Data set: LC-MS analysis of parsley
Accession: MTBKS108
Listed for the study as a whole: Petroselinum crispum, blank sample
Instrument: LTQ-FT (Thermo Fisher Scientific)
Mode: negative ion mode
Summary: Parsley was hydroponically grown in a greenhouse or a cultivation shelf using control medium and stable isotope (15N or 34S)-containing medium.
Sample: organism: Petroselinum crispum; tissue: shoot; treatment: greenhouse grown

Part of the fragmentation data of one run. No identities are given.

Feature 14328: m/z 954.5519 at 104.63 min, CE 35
Ion m/z	I
699.596	97
700.583	25
937.858	100
938.930	46

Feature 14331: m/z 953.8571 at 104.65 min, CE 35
Ion m/z	I
699.583	94
937.763	100

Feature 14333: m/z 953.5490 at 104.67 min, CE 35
Ion m/z	I
396.469	2
699.606	83
700.475	1
881.772	2
935.492	2
937.881	100

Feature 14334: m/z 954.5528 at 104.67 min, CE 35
Ion m/z	I
699.606	94
700.620	22
896.972	1
934.007	1
937.828	100
938.917	53

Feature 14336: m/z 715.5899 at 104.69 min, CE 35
Ion m/z	I
461.402	43
669.484	1
697.465	2
699.648	100

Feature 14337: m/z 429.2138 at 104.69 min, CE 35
Ion m/z	I
142.935	3
143.928	14
144.890	2
159.834	5
160.988	9
161.869	4
175.930	9
176.899	5
284.223	1
312.322	1
343.064	1
366.212	1
368.395	1
369.398	1
371.356	1
382.661	1
384.446	2
391.283	2
393.195	22
395.456	1
396.288	12
399.397	3
409.353	4
411.329	100
412.274	2
414.228	32

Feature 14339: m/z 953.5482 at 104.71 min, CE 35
Ion m/z	I
485.353	2
699.700	61
934.527	2
935.864	2
937.204	5
937.814	100
938.553	2

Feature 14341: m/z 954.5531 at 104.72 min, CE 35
Ion m/z	I
664.855	1
699.615	100
700.622	31
936.437	2
937.848	96
938.863	62

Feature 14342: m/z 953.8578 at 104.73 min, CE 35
Ion m/z	I
699.601	82
937.891	100

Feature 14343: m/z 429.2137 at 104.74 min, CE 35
Ion m/z	I
127.979	2
143.037	3
143.908	13
144.978	2
156.998	2
158.887	14
159.839	5
160.859	12
161.898	8
175.934	14
176.947	9
200.004	1
312.257	1
339.724	2
342.998	2
357.749	2
368.230	4
369.307	1
392.281	2
393.275	21
394.254	1
395.219	1
396.294	13
399.330	3
409.060	4
410.660	23
411.306	100
412.256	1
414.300	25

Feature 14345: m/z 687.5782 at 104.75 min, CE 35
Ion m/z	I
627.549	1
641.672	100
643.395	1
669.583	2
671.507	2

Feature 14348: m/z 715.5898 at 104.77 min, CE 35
Ion m/z	I
461.303	44
669.690	2
697.553	2
699.619	100

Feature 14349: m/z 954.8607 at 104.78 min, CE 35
Ion m/z	I
699.627	25
700.599	71
938.821	100

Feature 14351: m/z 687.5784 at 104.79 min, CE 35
Ion m/z	I
627.497	1
641.659	100
643.415	2
669.667	1
671.721	2

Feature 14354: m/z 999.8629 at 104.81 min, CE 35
Ion m/z	I
436.474	12
439.475	19
445.976	12
567.461	30
592.582	10
660.199	10
675.862	19
701.956	9
823.799	12
849.934	11
863.256	15
892.263	8
895.849	18
941.630	12
943.038	16
954.082	32
957.805	25
981.800	10
983.733	100

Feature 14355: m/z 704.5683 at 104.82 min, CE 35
Ion m/z	I
382.651	2
405.122	5
432.129	3
448.247	17
449.274	28
450.398	7
451.324	3
466.451	2
522.335	3
529.533	4
558.539	4
581.139	3
602.578	3
603.403	3
616.154	4
619.551	2
631.643	4
632.849	3
636.238	3
642.270	8
642.897	5
645.172	6
645.804	4
657.422	3
658.381	12
659.590	56
660.735	41
661.609	6
668.225	6
675.710	3
676.832	5
685.659	92
686.660	100
687.574	68
688.690	49
689.712	5

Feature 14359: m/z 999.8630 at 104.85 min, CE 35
Ion m/z	I
615.682	19
617.758	22
631.728	39
657.793	19
781.803	15
789.908	27
829.463	9
837.813	9
896.062	10
913.095	35
929.580	6
939.957	25
943.743	6
955.615	30
957.128	21
958.157	10
965.530	27
983.680	100
984.780	34

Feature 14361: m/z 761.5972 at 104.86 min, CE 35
Ion m/z	I
437.295	5
485.876	4
497.149	3
499.289	4
507.252	18
508.374	14
547.737	6
561.729	5
591.674	11
593.606	4
615.512	3
655.468	4
661.647	9
663.672	8
673.710	4
675.432	3
677.174	6
697.702	8
699.208	8
699.900	26
701.017	3
701.810	5
703.610	23
713.857	5
716.099	25
717.180	18
717.897	36
723.346	7
725.747	13
733.785	7
740.930	11
742.185	7
743.681	100
744.380	17
745.486	24
746.679	16

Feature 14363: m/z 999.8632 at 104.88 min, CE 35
Ion m/z	I
517.315	16
591.653	45
732.049	17
746.928	12
760.602	39
788.505	18
853.429	40
895.962	17
921.964	26
952.606	19
956.137	64
964.018	49
971.605	18
982.179	100

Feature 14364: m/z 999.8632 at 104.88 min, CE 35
Ion m/z	I
447.408	17
464.193	22
563.583	16
636.075	13
642.277	21
727.628	48
731.537	18
765.424	14
783.969	16
836.236	22
845.315	99
873.524	39
885.710	31
893.833	29
942.012	16
957.927	92
963.010	86
983.593	100

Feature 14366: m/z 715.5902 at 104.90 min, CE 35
Ion m/z	I
461.397	49
669.659	2
699.631	100

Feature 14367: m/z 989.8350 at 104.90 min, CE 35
Ion m/z	I
440.841	28
846.517	38
885.754	100
899.833	62
902.021	48
945.549	42
961.808	32
973.683	25

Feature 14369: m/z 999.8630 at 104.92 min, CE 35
Ion m/z	I
529.612	8
578.839	11
687.632	10
733.460	9
758.698	7
872.969	7
893.597	7
913.841	6
919.491	5
938.124	34
939.962	6
955.946	13
981.560	48
982.346	26
999.874	100

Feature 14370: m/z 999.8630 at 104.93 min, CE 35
Ion m/z	I
579.644	31
668.311	47
717.423	17
877.133	15
883.027	20
905.710	90
909.407	35
928.964	22
956.912	62
962.822	46
964.921	73
983.628	100

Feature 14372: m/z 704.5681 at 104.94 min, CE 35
Ion m/z	I
405.033	11
431.695	5
433.670	5
447.169	6
448.374	12
449.368	43
450.277	21
451.112	4
478.585	4
482.385	4
507.413	4
536.462	6
606.789	6
616.485	11
624.577	3
636.248	5
641.625	9
642.918	7
644.593	9
650.588	16
654.399	3
657.873	13
658.676	4
659.595	93
660.648	57
661.528	5
662.650	6
668.168	10
675.808	5
682.279	3
683.844	8
685.669	71
686.610	100
687.475	71
688.661	64
689.482	5

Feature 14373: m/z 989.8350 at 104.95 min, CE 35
Ion m/z	I
507.575	39
688.175	46
765.931	43
801.724	52
819.746	36
830.582	65
843.533	52
892.022	40
901.604	100
912.062	43
927.663	52
943.812	40
944.994	43
950.268	46

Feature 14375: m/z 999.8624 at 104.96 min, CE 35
Ion m/z	I
499.398	20
591.055	22
607.172	30
701.990	32
712.186	63
769.562	19
800.182	22
805.887	13
893.809	42
941.576	13
981.791	43
982.664	100

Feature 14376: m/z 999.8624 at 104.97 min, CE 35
Ion m/z	I
520.208	12
657.638	27
790.714	64
833.661	20
860.580	18
901.048	40
932.675	28
937.059	38
952.980	100
956.738	50
969.684	30
982.665	92
983.747	61

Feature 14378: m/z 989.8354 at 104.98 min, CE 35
Ion m/z	I
447.119	40
531.246	33
641.402	49
663.614	78
684.079	48
687.952	35
811.765	79
931.703	40
959.866	22
969.270	28
971.119	100
971.977	73
972.830	31

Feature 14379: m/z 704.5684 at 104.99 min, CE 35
Ion m/z	I
260.161	6
354.830	4
385.133	3
423.203	6
449.364	22
450.408	21
451.439	8
463.400	3
475.460	4
493.677	4
569.513	3
603.234	7
606.299	3
629.745	5
632.475	5
641.302	9
642.857	3
644.103	18
644.805	5
645.905	4
650.625	13
657.824	11
658.581	7
659.655	66
660.753	57
661.731	4
662.696	7
670.154	4
670.876	5
677.321	4
684.953	24
685.809	100
686.631	82
687.589	59
688.580	75
689.658	6

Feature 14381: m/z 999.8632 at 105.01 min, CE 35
Ion m/z	I
289.306	10
516.406	8
668.285	9
732.609	28
849.793	39
866.499	8
906.056	18
926.159	32
942.457	26
944.868	6
957.068	52
960.766	13
981.987	19
982.943	100

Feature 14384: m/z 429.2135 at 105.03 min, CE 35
Ion m/z	I
142.908	3
143.943	11
144.969	2
158.913	13
159.934	3
160.920	10
161.898	7
176.000	9
176.977	7
242.173	1
354.420	1
366.848	2
369.312	3
371.377	2
383.329	1
384.450	4
385.426	1
388.774	1
393.163	21
396.309	10
399.396	4
409.396	6
411.340	100
414.282	23

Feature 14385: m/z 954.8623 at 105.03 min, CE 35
Ion m/z	I
699.599	26
700.689	73
936.461	1
938.322	13
938.923	100

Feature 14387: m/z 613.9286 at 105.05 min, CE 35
Ion m/z	I
371.148	17
391.278	96
569.332	34
571.561	100
597.770	12

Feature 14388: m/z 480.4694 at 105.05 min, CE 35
Ion m/z	I
393.023	100
419.454	64
436.241	28
462.265	51
463.437	94
464.218	36

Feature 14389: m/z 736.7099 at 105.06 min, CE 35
Ion m/z	I
480.626	63
718.223	100
719.626	56

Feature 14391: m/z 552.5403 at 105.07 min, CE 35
Ion m/z	I
238.019	14
296.036	28
330.239	100
394.360	44
467.077	39
480.238	36
493.966	15
508.687	24
535.255	31
537.304	75

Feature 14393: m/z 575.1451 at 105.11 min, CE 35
Ion m/z	I
429.183	4
457.356	4
475.169	1
487.175	2
501.250	17
518.601	1
519.328	4
531.037	100

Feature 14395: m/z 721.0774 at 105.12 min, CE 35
Ion m/z	I
336.901	2
531.136	7
575.022	65
576.248	2
603.133	9
630.856	3
646.262	19
647.055	98
674.997	2
676.139	29
677.009	100
677.727	1

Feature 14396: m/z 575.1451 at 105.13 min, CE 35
Ion m/z	I
190.981	2
429.187	7
430.311	3
457.238	2
458.334	1
486.978	2
501.163	15
502.161	7
519.096	4
520.112	3
531.130	100
532.111	34
